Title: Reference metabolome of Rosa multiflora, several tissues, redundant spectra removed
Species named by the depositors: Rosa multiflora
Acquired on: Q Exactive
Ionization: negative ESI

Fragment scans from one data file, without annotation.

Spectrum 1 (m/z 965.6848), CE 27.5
Major: 965.6835	471.3479
Moderate: 476.2777	279.2329
Minor: 477.2810	472.3516	280.2362	209.1173	96.9602	80.9653	79.9574	78.9591

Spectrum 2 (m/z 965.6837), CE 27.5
Major: 965.6855	471.3478
Moderate: 96.9601
Minor: 472.3503	311.1689	277.2180	209.1178	80.9651	79.9574	78.9187

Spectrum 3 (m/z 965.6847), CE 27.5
Major: 965.6859	471.3476
Moderate: 472.3509	96.9601
Minor: 277.2174	209.1179	80.9651	79.9574

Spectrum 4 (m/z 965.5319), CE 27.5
Major: 227.1288	183.1389
Moderate: 165.1284
Minor: 228.1320	209.1181	184.1424

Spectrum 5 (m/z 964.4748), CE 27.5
Major: 488.3463	487.3427
Moderate: 489.3493	470.3357	469.3318
Minor: 490.3529

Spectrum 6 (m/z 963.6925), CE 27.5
Major: 487.3426
Moderate: 488.3459
Minor: 469.3315	423.3269

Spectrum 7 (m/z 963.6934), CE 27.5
Major: 487.3432
Minor: 488.3470	443.3098

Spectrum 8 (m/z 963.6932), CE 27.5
Major: 487.3441	475.3427	443.3530
Moderate: 457.3324	441.3396	425.3430
Minor: 519.3320	503.3380	501.3221	488.3463	485.3264	476.3462	444.3558	439.3214	423.3281	397.3102	205.1594	71.0502

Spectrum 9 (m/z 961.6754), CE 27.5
Major: 485.3271
Moderate: 487.3367	486.3304	467.3162

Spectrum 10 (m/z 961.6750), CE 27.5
Major: 487.3405	485.3271
Moderate: 486.3307	467.3168
Minor: 473.3294	443.3533	83.0502

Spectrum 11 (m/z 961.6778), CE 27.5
Major: 487.3429	485.3275	473.3271	441.3373
Moderate: 474.3308	455.3170	439.3224	423.3271
Minor: 488.3459	486.3300	483.3119	475.3372	442.3407	437.3087	205.1600	71.0502

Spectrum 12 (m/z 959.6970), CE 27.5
Major: 471.3477
Minor: 472.3512	72.9931

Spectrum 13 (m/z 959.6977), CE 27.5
Major: 471.3476
Moderate: 472.3510

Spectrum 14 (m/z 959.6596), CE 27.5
Major: 485.3271
Moderate: 486.3302	467.3163
Minor: 487.3378	472.3542

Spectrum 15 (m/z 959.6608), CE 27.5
Major: 485.3271
Moderate: 473.3281	467.3164
Minor: 486.3305

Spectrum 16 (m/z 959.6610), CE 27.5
Major: 485.3271
Moderate: 473.3275	467.3163
Minor: 487.3420	486.3309

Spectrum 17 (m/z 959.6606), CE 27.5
Major: 485.3271
Moderate: 486.3308	467.3161
Minor: 483.3117	471.3018

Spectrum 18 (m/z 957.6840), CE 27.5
Major: 485.3271	471.3488
Moderate: 116.9286
Minor: 486.3310	472.3523	467.3170	453.3390	407.3333	277.2158

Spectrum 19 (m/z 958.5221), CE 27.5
Major: 930.2935	905.0387	405.3824	163.0294	69.0209	67.9100

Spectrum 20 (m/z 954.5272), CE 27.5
Major: 931.1168	708.1012	116.9286
Moderate: 934.8781	668.4056	411.8264	86.9784

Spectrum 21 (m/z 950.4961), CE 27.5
Major: 888.0851	855.7407	426.9477	369.2414	281.3180	279.2309	211.1336	210.8264	125.0245	108.8721	92.9462

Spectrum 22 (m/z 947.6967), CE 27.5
Major: 487.3423
Moderate: 469.3315
Minor: 488.3456	486.3315	485.3271

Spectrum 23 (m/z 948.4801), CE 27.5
Major: 472.3507	471.3483
Moderate: 474.3554	473.3550	209.1176
Minor: 804.5054	723.1984	572.5556	475.3608	440.1227	306.9915	244.1720

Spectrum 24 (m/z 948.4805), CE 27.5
Major: 473.3550	472.3503	471.3468
Moderate: 808.5081	475.3592	474.3559	209.1193	78.9594
Minor: 267.2651	151.0023	88.0781

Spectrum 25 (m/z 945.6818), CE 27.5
Major: 485.3269
Minor: 486.3304	467.3165

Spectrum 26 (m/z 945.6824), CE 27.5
Major: 487.3427
Moderate: 488.3465
Minor: 469.3331

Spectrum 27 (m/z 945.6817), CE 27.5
Major: 485.3269
Moderate: 486.3305	467.3163	455.3162	441.3371	439.3211	423.3271
Minor: 487.3419	437.3058	421.3109	405.3167	109.0659

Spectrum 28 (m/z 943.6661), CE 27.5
Major: 485.3272
Moderate: 486.3298
Minor: 467.3164	407.2945

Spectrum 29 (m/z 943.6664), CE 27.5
Major: 485.3271
Moderate: 486.3303	467.3163

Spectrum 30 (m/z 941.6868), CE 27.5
Major: 471.3470	470.3353	469.3319
Moderate: 451.3210
Minor: 472.3505
